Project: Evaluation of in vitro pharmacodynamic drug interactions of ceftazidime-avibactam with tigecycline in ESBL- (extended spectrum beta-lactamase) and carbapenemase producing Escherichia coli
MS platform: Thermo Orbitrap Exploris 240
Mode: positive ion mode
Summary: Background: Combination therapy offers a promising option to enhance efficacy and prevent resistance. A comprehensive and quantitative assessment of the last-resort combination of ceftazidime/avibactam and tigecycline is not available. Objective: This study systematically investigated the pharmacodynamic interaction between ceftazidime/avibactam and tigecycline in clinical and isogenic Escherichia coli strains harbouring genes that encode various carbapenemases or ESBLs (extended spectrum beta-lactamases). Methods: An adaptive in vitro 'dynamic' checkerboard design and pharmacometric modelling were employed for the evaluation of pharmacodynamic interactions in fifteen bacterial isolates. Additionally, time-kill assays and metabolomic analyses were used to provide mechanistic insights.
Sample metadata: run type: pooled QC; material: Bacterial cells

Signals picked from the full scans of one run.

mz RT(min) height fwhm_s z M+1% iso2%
166.072 2.80 1.4e6 7 - - -
328.212 2.80 1.2e6 9 - - -
229.147 2.80 1.0e6 22 - - -
647.328 2.80 7.3e5 9 1 41 -
360.195 2.82 5.0e6 13 1 18 5
70.065 2.82 3.5e6 4 - - -
370.169 2.82 1.4e6 19 1 22 -
61.040 2.82 1.1e6 7 - - -
578.318 2.82 7.3e5 11 1 39 -
687.410 2.82 6.0e5 11 1 35 -
539.318 2.83 1.1e6 19 - - -
280.167 2.83 6.3e5 9 - - -
326.171 2.85 1.2e6 19 - - -
279.161 2.85 1.1e6 8 - - -
251.157 2.86 1.9e6 28 - - -
124.039 2.86 1.2e6 17 - - -
251.161 2.86 8.5e5 28 - - -
120.081 2.88 1.9e6 29 - - -
251.143 2.88 1.8e6 9 - - -
306.108 2.88 1.7e6 6 1 33 -
749.407 2.88 1.0e6 11 - - -
288.098 2.88 9.2e5 6 - - -
183.149 2.88 7.7e5 17 - - -
559.331 2.88 6.1e5 16 - - -
472.248 2.90 2.1e6 20 - - -
721.387 2.90 1.6e6 13 1 37 -
156.113 2.90 1.2e6 8 - - -
272.139 2.90 6.4e5 10 - - -
576.313 2.90 5.3e5 21 - - -
229.147 2.91 9.3e5 17 - - -
164.070 2.91 6.2e5 10 - - -
619.308 2.91 5.2e5 15 - - -
104.107 2.93 3.9e6 5 - - -
251.141 2.93 1.6e6 12 - - -
247.119 2.93 1.4e6 18 1 19 -
558.328 2.94 1.8e6 21 - - -
253.157 2.94 1.3e6 36 - - -
701.407 2.96 1.2e6 23 1 41 -
741.428 2.96 9.4e5 8 - - -
721.448 2.96 7.9e5 12 1 49 -
273.132 2.96 5.5e5 7 - - -
493.227 2.96 5.4e5 22 1 41 -
408.249 2.97 6.4e6 11 1 22 -
240.102 2.97 6.1e6 11 1 16 -
350.207 2.97 4.4e6 14 1 20 -
607.380 2.97 8.8e5 21 1 40 -
265.145 2.97 6.1e5 9 - - -
219.113 2.97 5.6e5 11 - - -
644.375 2.99 1.8e6 8 1 32 -
120.081 3.00 3.4e6 16 1 13 -
261.090 3.00 3.3e6 17 - - -
445.302 3.00 2.1e6 13 1 28 -
378.213 3.00 9.6e5 19 - - -
735.391 3.00 9.4e5 12 1 44 -
580.370 3.00 8.5e5 11 1 32 -
699.391 3.00 8.2e5 21 - - -
529.242 3.00 7.3e5 7 - - -
209.128 3.00 6.7e5 22 - - -
219.149 3.00 6.3e5 14 - - -
622.380 3.02 1.7e6 12 1 37 -
85.076 3.02 1.4e6 7 - - -
513.267 3.02 8.9e5 13 1 31 -
521.173 3.02 8.4e5 10 - - -
245.128 3.02 7.8e5 16 - - -
362.211 3.02 7.8e5 12 1 23 -
235.144 3.02 7.3e5 13 - - -
719.432 3.02 6.4e5 11 - - -
658.379 3.02 6.0e5 7 1 48 -
228.417 3.02 5.9e5 10 - - -
206.117 3.02 5.3e5 10 - - -
229.147 3.04 1.1e6 18 - - -
416.215 3.04 7.3e5 9 - - -
189.102 3.05 8.1e5 8 - - -
128.070 3.05 5.3e5 28 - - -
285.134 3.07 3.7e6 16 1 17 -
231.163 3.07 1.3e6 13 - - -
265.164 3.07 6.2e5 10 - - -
525.270 3.08 2.4e6 16 1 34 -
556.333 3.11 1.0e6 16 - - -
287.171 3.13 3.6e6 10 1 15 -
396.195 3.14 1.6e6 10 - - -
229.147 3.14 1.5e6 14 - - -
229.147 3.14 1.2e6 19 - - -
104.053 3.14 1.1e6 5 - - -
342.213 3.14 9.3e5 14 1 23 -
429.281 3.17 9.6e5 14 - - -
314.207 3.19 6.6e6 19 1 17 -
425.275 3.19 5.2e5 18 1 20 -
357.165 3.20 1.1e6 13 1 18 -
415.255 3.22 1.5e6 69 - - -
230.152 3.22 1.1e6 38 1 17 -
654.348 3.25 5.5e5 13 - - -
313.154 3.27 8.9e5 9 1 22 -
90.055 3.28 1.6e6 8 - - -
271.102 3.28 1.5e6 21 1 20 -
84.081 3.28 5.4e5 24 - - -
185.128 3.30 1.2e6 18 - - -
619.344 3.30 8.7e5 18 1 37 -
641.422 3.30 7.7e5 24 - - -
270.110 3.31 3.9e6 23 - - -
